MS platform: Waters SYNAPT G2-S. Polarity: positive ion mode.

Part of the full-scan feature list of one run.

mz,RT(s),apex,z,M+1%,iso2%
439.158,122,8.2e2,-,-,-
233.117,122,7.4e2,-,-,-
251.139,123,7.9e3,-,-,-
126.091,123,5.3e3,-,-,-
237.123,123,3.7e3,-,-,-
207.101,123,1.3e3,-,-,-
360.194,123,1.1e3,-,-,-
177.091,123,1.1e3,-,-,-
343.166,123,9.6e2,-,-,-
167.071,123,7.7e2,-,-,-
159.081,123,6.4e2,-,-,-
139.112,123,6.3e2,-,-,-
205.086,123,5.8e2,-,-,-
118.065,124,4.0e3,-,-,-
251.088,124,3.6e3,-,-,-
210.111,124,3.5e3,-,-,-
252.122,124,3.2e3,-,-,-
242.139,124,3.1e3,-,-,-
264.122,124,2.5e3,-,-,-
137.096,124,2.5e3,-,-,-
241.105,124,1.6e3,-,-,-
280.119,124,1.5e3,-,-,-
250.144,124,1.2e3,-,-,-
410.106,124,1.1e3,-,-,-
268.118,124,1.0e3,-,-,-
198.073,125,5.3e3,-,-,-
174.055,125,3.8e3,-,-,-
163.039,125,3.8e3,-,-,-
123.044,125,3.6e3,-,-,-
267.121,125,3.5e3,-,-,-
263.089,125,2.8e3,-,-,-
193.086,125,1.8e3,-,-,-
246.114,125,1.6e3,-,-,-
239.090,125,1.6e3,-,-,-
266.102,125,1.5e3,-,-,-
452.156,125,8.3e2,-,-,-
247.132,125,6.3e2,-,-,-
243.113,126,8.2e3,1,17,-
209.117,126,6.9e3,-,-,-
149.096,126,6.5e3,-,-,-
